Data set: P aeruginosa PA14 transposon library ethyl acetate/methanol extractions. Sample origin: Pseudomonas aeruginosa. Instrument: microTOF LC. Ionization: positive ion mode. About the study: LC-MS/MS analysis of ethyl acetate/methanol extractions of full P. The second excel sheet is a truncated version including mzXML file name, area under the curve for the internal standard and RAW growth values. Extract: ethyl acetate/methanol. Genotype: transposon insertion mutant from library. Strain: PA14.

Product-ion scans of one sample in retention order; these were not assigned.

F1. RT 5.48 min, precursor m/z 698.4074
MAIN PEAKS, above 15% of base peak: 173.0077; 211.1316; 239.1031; 315.1036; 333.1139; 357.1860; 409.2921; 503.2415; 555.2274; 555.3442. OTHER PEAKS, below 15%: 129.0541; 153.1297; 171.1438; 391.1516.

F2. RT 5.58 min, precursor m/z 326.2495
MAIN PEAKS, above 15% of base peak: 159.0648; 160.0712; 184.0760; 185.0820; 190.0290; 263.1124; 326.2463. OTHER PEAKS, below 15%: 120.0226; 146.0281; 172.0680; 187.1002; 203.0265; 231.0866; 273.1316.

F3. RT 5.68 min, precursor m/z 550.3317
MAIN PEAKS, above 15% of base peak: 153.1214; 181.1637; 211.1295; 221.0339; 245.1085; 271.1253; 273.1314; 305.1418; 357.1851; 391.1707; 407.2760; 409.1756. OTHER PEAKS, below 15%: 212.1323; 535.3283.

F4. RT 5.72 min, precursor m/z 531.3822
MAIN PEAKS, above 15% of base peak: 135.1179; 137.1368; 153.1282; 163.1474; 171.1390; 181.1574; 199.1719; 531.3832. OTHER PEAKS, below 15%: 81.0678; 111.0865; 139.1101; 154.1355; 155.1461; 161.1302.

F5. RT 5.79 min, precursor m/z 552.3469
MAIN PEAKS, above 15% of base peak: 153.1291; 169.0399; 211.1305; 273.1272; 283.2629; 340.3168; 357.1838; 409.2886. OTHER PEAKS, below 15%: 163.1420; 199.1660; 239.1638; 341.3342; 385.2212; 425.2364.

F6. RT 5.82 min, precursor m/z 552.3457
MAIN PEAKS, above 15% of base peak: 85.0232; 153.1220; 158.9946; 163.1441; 171.1346; 181.1607; 199.1722; 211.1259; 305.1194; 340.3239; 341.3179; 357.1877; 409.2943; 550.6301.

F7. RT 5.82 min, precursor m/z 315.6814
MAIN PEAKS, above 15% of base peak: 135.9881; 159.0685; 166.0695; 175.0605; 176.0764; 184.0882; 185.1261; 186.0537; 188.0683; 189.0822; 216.1054; 227.0922; 245.1000; 258.1727.

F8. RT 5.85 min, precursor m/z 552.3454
MAIN PEAKS, above 15% of base peak: 171.1343; 181.1579; 191.0172; 203.0224; 211.1296; 239.1606; 260.1633; 305.1238; 331.1418; 357.1835; 385.2157; 409.2842; 443.2663; 550.6188.

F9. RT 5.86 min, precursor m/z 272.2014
MAIN PEAKS, above 15% of base peak: 159.0645; 172.0778; 184.0757; 270.1849; 272.1980. OTHER PEAKS, below 15%: 144.0804; 169.0776; 185.0779; 186.0816; 189.1016; 198.0939; 206.9282; 211.1489; 214.1045.

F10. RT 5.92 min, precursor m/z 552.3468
MAIN PEAKS, above 15% of base peak: 199.1680; 239.1655; 357.1875; 409.2876. OTHER PEAKS, below 15%: 153.1241; 200.1722; 211.1371; 227.0959; 257.1396; 270.1794; 305.1358; 328.1222; 349.1508; 385.2230.

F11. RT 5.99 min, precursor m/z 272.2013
MAIN PEAKS, above 15% of base peak: 159.0668; 172.0771; 184.0770; 185.0804; 270.1858; 272.1992. OTHER PEAKS, below 15%: 98.9704; 160.0789; 168.0797; 168.9982; 173.0797; 175.0576; 186.0836; 198.0906.

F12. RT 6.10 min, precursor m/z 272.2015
MAIN PEAKS, above 15% of base peak: 159.0705; 184.0752; 185.0858; 258.1779; 270.1815; 272.2001. OTHER PEAKS, below 15%: 109.1032; 130.0343; 146.0616; 147.0261; 158.0651; 160.0668; 172.0744; 244.1701.

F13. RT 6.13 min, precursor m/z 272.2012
MAIN PEAKS, above 15% of base peak: 159.0678; 172.0756; 184.0766; 185.0761; 270.1872; 272.2012. OTHER PEAKS, below 15%: 145.0465; 146.0616; 160.0748; 175.0645; 186.0866; 198.0945; 258.1827; 259.1982.

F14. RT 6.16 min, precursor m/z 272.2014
MAIN PEAKS, above 15% of base peak: 159.0659; 172.0764; 184.0760; 185.0839; 188.0727; 258.1814; 270.1869; 272.2024. OTHER PEAKS, below 15%: 150.0635; 160.0772; 175.0594; 214.0864; 244.1631; 259.1878.

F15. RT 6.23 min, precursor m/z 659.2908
MAIN PEAKS, above 15% of base peak: 259.1801; 267.1242; 323.1829; 415.1620; 659.2822. OTHER PEAKS, below 15%: 149.0607; 154.1039; 204.0962; 260.1741; 324.1892; 337.0264; 365.1958; 401.1574; 471.2411.

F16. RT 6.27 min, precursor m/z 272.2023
MAIN PEAKS, above 15% of base peak: 159.0694; 172.0739; 175.0549; 184.0744; 186.0903; 270.1857; 272.2007. OTHER PEAKS, below 15%: 145.0542; 158.9442; 169.0815; 170.0526; 173.0833; 198.0946; 240.0969.

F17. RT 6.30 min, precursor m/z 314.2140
MAIN PEAKS, above 15% of base peak: 131.0027; 146.0615; 159.0647; 174.0573; 175.0703; 186.0554; 188.0770; 216.1057; 246.1192; 289.0638; 296.2057; 296.3264; 298.2166; 312.2020.

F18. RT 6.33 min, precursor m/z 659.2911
MAIN PEAKS, above 15% of base peak: 659.2850. OTHER PEAKS, below 15%: 163.1177; 211.1494; 218.1249; 248.9874; 330.1691; 360.1821; 368.0758; 387.1616; 391.1799; 392.1567; 571.6604; 582.1935; 583.2552.

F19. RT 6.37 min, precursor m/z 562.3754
MAIN PEAKS, above 15% of base peak: 83.0832; 153.1241; 163.1416; 181.1602; 199.1732; 560.4144; 562.3698. OTHER PEAKS, below 15%: 69.0715; 165.0609; 182.1596; 227.2077; 277.9030; 293.0000; 559.3978.

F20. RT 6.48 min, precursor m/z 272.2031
MAIN PEAKS, above 15% of base peak: 159.0676; 172.0750; 184.0746; 270.1865; 272.2002. OTHER PEAKS, below 15%: 149.1279; 160.0757; 161.0969; 168.0746; 173.0872; 175.0618; 188.0691; 198.0987; 225.0606.

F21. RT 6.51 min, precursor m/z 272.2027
MAIN PEAKS, above 15% of base peak: 159.0679; 184.0760; 185.0811; 270.1791; 272.2012. OTHER PEAKS, below 15%: 160.0873; 172.0718; 173.0748; 175.0630; 186.0834; 188.0748; 203.0866; 204.1052; 270.3157.

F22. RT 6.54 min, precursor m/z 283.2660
MAIN PEAKS, above 15% of base peak: 95.0843; 121.0934; 146.0587; 149.1436; 159.0647; 161.0484; 162.0530; 168.0800; 174.0489; 186.0579; 190.9913; 198.0945; 226.1138; 230.1090.

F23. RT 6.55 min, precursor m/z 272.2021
MAIN PEAKS, above 15% of base peak: 159.0668; 184.0730; 185.0758; 270.1846; 272.2003. OTHER PEAKS, below 15%: 77.0389; 146.0615; 158.0614; 172.0737; 173.0759; 174.9667; 175.0683; 186.0978; 187.0915.

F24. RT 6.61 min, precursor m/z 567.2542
MAIN PEAKS, above 15% of base peak: 294.0606; 295.0600. OTHER PEAKS, below 15%: 85.0937; 181.1781; 183.0677; 217.0621; 219.1991; 238.0238; 247.2413; 265.2552; 331.1886; 357.9954; 372.1587; 412.2626.

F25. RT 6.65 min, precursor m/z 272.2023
MAIN PEAKS, above 15% of base peak: 159.0686; 172.0783; 175.0633; 184.0760; 270.1849; 272.1999. OTHER PEAKS, below 15%: 128.0646; 130.0704; 132.0552; 168.0817; 173.0794; 174.0571; 185.0765; 214.1235.

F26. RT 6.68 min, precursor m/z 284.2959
MAIN PEAKS, above 15% of base peak: 175.0640; 186.0526; 187.0547; 201.0738. OTHER PEAKS, below 15%: 106.0423; 132.0406; 185.0828; 188.0689; 198.0892; 199.0615; 200.0782; 212.1096; 215.1134; 284.2970.

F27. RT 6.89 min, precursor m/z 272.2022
MAIN PEAKS, above 15% of base peak: 159.0691; 184.0754; 270.1809; 272.2008. OTHER PEAKS, below 15%: 168.0799; 170.0690; 172.0752; 173.0810; 175.0646; 183.0593; 185.0808; 186.0781; 187.1088; 188.0779.

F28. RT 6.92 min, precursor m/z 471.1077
MAIN PEAKS, above 15% of base peak: 172.1142. OTHER PEAKS, below 15%: 116.0516; 117.0523; 126.1244; 165.1672; 173.1223; 179.1904; 233.1645; 284.0140; 286.0316; 353.2236; 368.3445; 451.3661; 468.4468.

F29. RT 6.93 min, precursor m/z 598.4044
MAIN PEAKS, above 15% of base peak: 260.1634; 598.3984. OTHER PEAKS, below 15%: 80.9474; 186.0552; 189.0844; 213.1546; 221.1380; 254.2955; 312.2354; 331.1655; 344.1897; 375.2023; 500.1353; 596.2911.

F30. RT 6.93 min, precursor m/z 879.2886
MAIN PEAKS, above 15% of base peak: 172.1147; 471.1028; 472.1065; 473.0987. OTHER PEAKS, below 15%: 116.0535; 286.0363; 474.0996.

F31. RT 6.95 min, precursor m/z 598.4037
MAIN PEAKS, above 15% of base peak: 222.1535; 260.1606; 419.2289; 565.8986; 589.2583; 596.2892; 598.3990. OTHER PEAKS, below 15%: 156.0722; 161.1049; 203.1318; 312.2580; 333.1986; 380.3313; 423.2451.

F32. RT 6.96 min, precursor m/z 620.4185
MAIN PEAKS, above 15% of base peak: 620.4120. OTHER PEAKS, below 15%: 89.0607; 115.0405; 133.0827; 166.0860; 177.1061; 212.1693; 239.1296; 243.1183; 256.0163; 340.2162; 438.8068; 489.3296; 572.4527.

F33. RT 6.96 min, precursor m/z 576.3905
MAIN PEAKS, above 15% of base peak: 85.1055; 89.0547; 102.0698; 116.0202; 166.0860; 195.0024; 203.1046; 242.9991; 271.0810; 286.3391; 349.2935; 399.2696; 539.3192; 574.6967.

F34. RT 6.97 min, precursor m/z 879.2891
MAIN PEAKS, above 15% of base peak: 172.1162; 471.0995; 472.1075; 473.1042. OTHER PEAKS, below 15%: 116.0477; 196.0006; 286.0309; 289.0202; 331.1076; 439.3143; 465.3122; 474.1015; 551.3610; 875.6027.

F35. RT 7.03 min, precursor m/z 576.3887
MAIN PEAKS, above 15% of base peak: 576.3860. OTHER PEAKS, below 15%: 116.0157; 330.2487; 361.1368; 390.1254; 416.1401; 420.2199; 534.3698; 537.3091; 544.2513.

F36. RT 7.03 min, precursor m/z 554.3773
MAIN PEAKS, above 15% of base peak: 184.0516; 233.0858; 239.1223; 298.3453; 301.2389; 313.1790; 409.2772; 550.6187; 551.3889; 551.6230; 552.3870; 552.6300. OTHER PEAKS, below 15%: 325.1832; 530.3549.

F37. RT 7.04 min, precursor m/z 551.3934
MAIN PEAKS, above 15% of base peak: 71.0827; 167.1385; 188.0946; 239.1189; 251.0525; 295.1536; 296.3360; 298.3432; 313.2697; 369.0287; 379.1624; 425.2523; 471.3246; 548.6085.

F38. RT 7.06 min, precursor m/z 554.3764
MAIN PEAKS, above 15% of base peak: 551.6293; 552.6298; 554.3702. OTHER PEAKS, below 15%: 199.0911; 217.1559; 260.1631; 270.1946; 313.2722; 336.3587; 510.3788; 534.4152; 550.6279; 551.3764; 552.3896.

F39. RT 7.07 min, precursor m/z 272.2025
MAIN PEAKS, above 15% of base peak: 159.0659; 172.0724; 184.0750; 185.0795; 270.1859; 272.1990. OTHER PEAKS, below 15%: 146.0572; 160.0708; 168.0795; 175.0612; 186.0856; 198.0940; 242.1351; 255.0785.

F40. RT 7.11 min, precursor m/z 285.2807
MAIN PEAKS, above 15% of base peak: 146.0626; 175.0616; 186.0539; 188.0704. OTHER PEAKS, below 15%: 147.0693; 159.0709; 174.0533; 176.0710; 183.0682; 187.0573; 189.0744; 198.0910; 201.0784; 202.0871.

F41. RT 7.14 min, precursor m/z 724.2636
MAIN PEAKS, above 15% of base peak: 667.1959; 683.2332; 684.2330; 685.2323. OTHER PEAKS, below 15%: 263.0797; 359.0524; 377.0577; 415.1166; 627.1659; 668.2075; 669.2079; 686.2321; 687.2095; 722.3480.

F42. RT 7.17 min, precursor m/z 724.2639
MAIN PEAKS, above 15% of base peak: 667.2003; 683.2329; 684.2357; 685.2312. OTHER PEAKS, below 15%: 359.0483; 381.0686; 399.0867; 415.1044; 416.1128; 494.1570; 669.1880; 686.2328; 721.3478; 722.3574.

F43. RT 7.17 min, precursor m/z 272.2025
MAIN PEAKS, above 15% of base peak: 159.0685; 184.0771; 185.0813; 270.1865; 272.2011. OTHER PEAKS, below 15%: 146.0616; 158.0575; 160.0660; 172.0776; 173.0800; 175.0692; 186.0637; 199.0916; 211.1351.

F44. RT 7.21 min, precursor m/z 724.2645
MAIN PEAKS, above 15% of base peak: 667.2036; 683.2283; 684.2328; 685.2289. OTHER PEAKS, below 15%: 260.1677; 349.0607; 359.0443; 361.0477; 367.0697; 417.1128; 418.1113; 629.1610; 669.2008; 686.2319.

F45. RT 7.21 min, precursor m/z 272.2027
MAIN PEAKS, above 15% of base peak: 159.0681; 172.0746; 184.0758; 185.0847; 270.1867; 272.2012. OTHER PEAKS, below 15%: 147.0672; 160.0710; 175.0622; 181.0811; 183.0726; 186.0858; 187.0949; 198.0908.

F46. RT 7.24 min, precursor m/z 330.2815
MAIN PEAKS, above 15% of base peak: 314.2399; 315.2599; 330.2794. OTHER PEAKS, below 15%: 91.0507; 159.0645; 172.0426; 230.1533; 232.1657; 241.2762; 272.0893; 299.1121; 300.2339; 316.2697; 322.9582.

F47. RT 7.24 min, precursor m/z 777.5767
MAIN PEAKS, above 15% of base peak: 260.1552; 286.1803; 288.1871; 289.1974; 777.5703. OTHER PEAKS, below 15%: 255.1704; 266.2957; 279.2965; 287.1700; 322.3628; 395.2421; 441.3105; 481.3701; 699.5063.

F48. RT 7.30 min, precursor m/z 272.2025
MAIN PEAKS, above 15% of base peak: 159.0673; 172.0751; 184.0754; 270.1834; 272.2010. OTHER PEAKS, below 15%: 92.0631; 145.0540; 170.0607; 171.1013; 173.0800; 175.0603; 185.0859; 198.0828; 212.1332.

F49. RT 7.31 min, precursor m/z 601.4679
MAIN PEAKS, above 15% of base peak: 601.4604. OTHER PEAKS, below 15%: 175.1014; 181.0982; 188.1128; 197.9777; 212.1879; 233.1354; 244.1232; 260.1663; 261.1646; 286.1665; 290.1700; 421.2674; 599.5302.

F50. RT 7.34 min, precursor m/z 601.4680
MAIN PEAKS, above 15% of base peak: 260.1632; 261.1688; 535.3857; 601.4616. OTHER PEAKS, below 15%: 172.1449; 186.0899; 219.1752; 278.2959; 280.2559; 312.2014; 313.2722; 434.2385; 458.2986; 536.3964.

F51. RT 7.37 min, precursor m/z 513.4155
MAIN PEAKS, above 15% of base peak: 513.4123. OTHER PEAKS, below 15%: 81.0679; 165.1674; 172.1145; 173.1166; 227.1693; 260.1588; 376.3146; 423.3109; 471.0993; 472.3927; 493.3876; 494.4698; 511.3941.

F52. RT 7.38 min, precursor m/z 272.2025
MAIN PEAKS, above 15% of base peak: 159.0683; 172.0767; 175.0586; 184.0757; 270.1864; 272.2011. OTHER PEAKS, below 15%: 131.0756; 145.0541; 160.0718; 168.0835; 185.0813; 186.0845; 188.0727; 257.0884.

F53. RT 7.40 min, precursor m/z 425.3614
MAIN PEAKS, above 15% of base peak: 423.3221; 425.3614. OTHER PEAKS, below 15%: 213.0897; 295.3396; 376.3271; 384.3448; 393.2683; 407.2886; 408.2960; 421.0061; 422.3314.

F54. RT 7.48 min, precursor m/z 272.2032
MAIN PEAKS, above 15% of base peak: 159.0681; 160.0719; 172.0760; 175.0643; 184.0769; 185.0801; 188.0686; 270.1875; 272.2004. OTHER PEAKS, below 15%: 174.0819; 186.0787; 198.0901; 214.1158; 258.1721.

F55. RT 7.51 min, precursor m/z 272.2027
MAIN PEAKS, above 15% of base peak: 159.0632; 172.0768; 184.0763; 270.1853; 272.2012. OTHER PEAKS, below 15%: 160.0658; 168.0769; 173.0803; 175.0593; 185.0788; 186.0835; 188.0718; 197.0819; 216.1805.

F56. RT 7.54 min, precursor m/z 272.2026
MAIN PEAKS, above 15% of base peak: 159.0700; 184.0755; 185.0843; 270.1880; 272.1998. OTHER PEAKS, below 15%: 144.0816; 160.0743; 168.0804; 172.0745; 173.0835; 175.0598; 186.0952; 244.1737; 257.1402.

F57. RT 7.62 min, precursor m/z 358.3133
MAIN PEAKS, above 15% of base peak: 184.9789; 244.1632; 342.2798; 343.2753; 356.3576. OTHER PEAKS, below 15%: 91.0569; 149.1358; 156.1440; 258.1832; 302.2478; 313.1939; 315.2050; 338.3497.

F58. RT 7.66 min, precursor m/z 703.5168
MAIN PEAKS, above 15% of base peak: 175.1183; 182.0516; 258.1523; 260.1648; 272.1895; 286.1428; 300.1458; 349.1268; 409.2272; 462.2924; 479.2547; 480.2803; 591.3964; 592.3668.

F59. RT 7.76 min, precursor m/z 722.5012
MAIN PEAKS, above 15% of base peak: 439.2084; 495.2620; 496.2767; 551.3211; 552.3253; 607.3875; 608.3915; 663.4527; 685.4338; 686.4277. OTHER PEAKS, below 15%: 285.2068; 383.1384; 497.2738; 553.3259.

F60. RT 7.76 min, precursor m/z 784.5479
MAIN PEAKS, above 15% of base peak: 122.0964; 123.0964; 124.0851. OTHER PEAKS, below 15%: 389.2197; 495.2586; 538.3854; 553.3217; 607.4089; 663.4501.

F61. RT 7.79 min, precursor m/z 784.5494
MAIN PEAKS, above 15% of base peak: 122.0965. OTHER PEAKS, below 15%: 123.0940; 124.0863; 175.1427; 495.2791; 551.3288; 607.3955.

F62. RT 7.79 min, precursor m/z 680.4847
MAIN PEAKS, above 15% of base peak: 383.1369; 439.2056; 495.2573; 496.2644; 551.3257; 552.3260; 607.3777; 608.4010; 663.4432. OTHER PEAKS, below 15%: 307.1079; 363.1674; 497.2715; 612.2195; 677.4169.

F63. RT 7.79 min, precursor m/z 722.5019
MAIN PEAKS, above 15% of base peak: 439.2018; 495.2633; 496.2711; 551.3287; 553.3177; 607.3845; 608.3840; 664.4535; 685.4357. OTHER PEAKS, below 15%: 440.2165; 497.2641; 552.3270; 663.4671; 686.4402.

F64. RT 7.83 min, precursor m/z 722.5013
MAIN PEAKS, above 15% of base peak: 383.1324; 439.1951; 495.2643; 496.2610; 551.3244; 552.3250; 607.3899; 608.3850; 663.4388; 685.4278. OTHER PEAKS, below 15%: 440.1965; 497.2799; 664.4536; 686.4293.

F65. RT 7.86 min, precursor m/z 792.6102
MAIN PEAKS, above 15% of base peak: 130.1564. OTHER PEAKS, below 15%: 128.1365; 131.1582; 383.1436; 495.2519; 607.3557; 685.4136.

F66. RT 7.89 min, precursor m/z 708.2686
MAIN PEAKS, above 15% of base peak: 383.1307; 439.1991; 495.2650; 496.2617; 551.3228; 552.3297; 607.3867; 608.3859; 663.4432; 667.2397; 668.2397; 669.2256; 670.2422. OTHER PEAKS, below 15%: 299.0187.

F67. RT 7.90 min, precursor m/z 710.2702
MAIN PEAKS, above 15% of base peak: 383.1337; 439.1985; 495.2627; 496.2564; 551.3186; 552.3245; 607.3851; 608.3832; 663.4526; 667.2311; 669.2399. OTHER PEAKS, below 15%: 651.1974; 664.4449; 668.2318.

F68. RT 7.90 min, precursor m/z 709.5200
MAIN PEAKS, above 15% of base peak: 439.2019; 440.2078; 495.2621; 496.2578; 551.3223; 552.3283; 607.3826; 608.3989; 651.1981; 663.4485; 664.4595; 667.2338; 668.2401; 669.2227.

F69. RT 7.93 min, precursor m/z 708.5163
MAIN PEAKS, above 15% of base peak: 439.1974; 495.2595; 496.2557; 551.3200; 552.3214; 607.3842; 608.3865; 663.4478; 664.4536; 667.2288; 669.2310. OTHER PEAKS, below 15%: 260.1668; 383.1257; 440.2013.

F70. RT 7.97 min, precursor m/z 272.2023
MAIN PEAKS, above 15% of base peak: 159.0663; 172.0719; 175.0617; 184.0764; 185.0877; 198.0880; 270.1861. OTHER PEAKS, below 15%: 173.0828; 182.0943; 189.0754; 199.1001; 226.0941; 245.2096; 258.1519.

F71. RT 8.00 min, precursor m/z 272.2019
MAIN PEAKS, above 15% of base peak: 159.0694; 172.0775; 184.0742; 185.0845; 270.1839; 272.2001. OTHER PEAKS, below 15%: 126.0026; 168.0796; 173.0804; 175.0613; 177.0379; 186.0826; 198.0849; 259.1256.

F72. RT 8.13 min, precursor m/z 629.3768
MAIN PEAKS, above 15% of base peak: 629.3717. OTHER PEAKS, below 15%: 152.0925; 171.0929; 343.1026; 548.4013; 553.3232; 625.4305; 626.5203; 627.5943.

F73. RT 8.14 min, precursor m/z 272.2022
MAIN PEAKS, above 15% of base peak: 159.0648; 172.0748; 184.0736; 185.0810; 270.1867; 272.2007. OTHER PEAKS, below 15%: 160.0710; 186.0614; 199.9286; 270.3149.

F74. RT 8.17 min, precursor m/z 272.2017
MAIN PEAKS, above 15% of base peak: 159.0678; 160.0721; 172.0759; 175.0621; 184.0762; 185.0823; 270.1862; 272.2002. OTHER PEAKS, below 15%: 119.0677; 166.0531; 173.0746; 186.0900; 188.0744; 225.0605.

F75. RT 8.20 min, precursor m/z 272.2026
MAIN PEAKS, above 15% of base peak: 184.0754; 185.0831; 270.1833; 272.2003. OTHER PEAKS, below 15%: 144.0880; 159.0673; 171.1759; 172.0800; 173.0826; 180.0870; 186.0836; 188.0729; 198.0938; 233.1154.

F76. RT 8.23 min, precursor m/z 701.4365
MAIN PEAKS, above 15% of base peak: 110.0702; 120.0919; 130.1645; 172.1110; 177.1224; 218.1145; 244.1312; 260.1625; 312.1781; 388.6915; 389.2572; 420.2460; 522.5015; 631.5166.

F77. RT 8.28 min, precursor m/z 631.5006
MAIN PEAKS, above 15% of base peak: 362.1859; 418.2462; 419.2529; 474.3078; 475.3120; 530.3707; 531.3739; 586.4332. OTHER PEAKS, below 15%: 102.1269; 243.1561; 282.1564; 363.1824; 587.4380; 588.4421.

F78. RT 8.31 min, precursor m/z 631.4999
MAIN PEAKS, above 15% of base peak: 306.1198; 362.1859; 418.2461; 474.3089; 475.3079; 530.3699; 531.3840; 586.4343; 587.4376. OTHER PEAKS, below 15%: 419.2664; 461.3592; 476.3145; 493.3290; 588.4553.

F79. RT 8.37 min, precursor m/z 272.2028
MAIN PEAKS, above 15% of base peak: 159.0662; 172.0777; 184.0759; 185.0840; 270.1825. OTHER PEAKS, below 15%: 160.0707; 168.0796; 171.1010; 173.0911; 175.0590; 183.0934; 188.0775; 210.1221; 228.1883.

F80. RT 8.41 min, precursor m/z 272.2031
MAIN PEAKS, above 15% of base peak: 159.0666; 172.0760; 184.0759; 270.1853; 272.2003. OTHER PEAKS, below 15%: 146.0721; 160.0712; 168.0761; 175.0605; 185.0823; 186.0902; 187.0911; 188.0795; 198.0867.

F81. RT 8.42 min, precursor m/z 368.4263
MAIN PEAKS, above 15% of base peak: 368.4224. OTHER PEAKS, below 15%: 163.1499; 185.8899; 204.0865; 268.2693; 325.3219; 326.3459; 359.8427.

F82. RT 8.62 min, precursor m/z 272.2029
MAIN PEAKS, above 15% of base peak: 159.0717; 184.0772; 270.1819; 272.1993. OTHER PEAKS, below 15%: 115.9653; 160.0454; 172.0745; 175.0592; 183.9399; 185.0862; 198.1115; 199.0823; 232.9601.
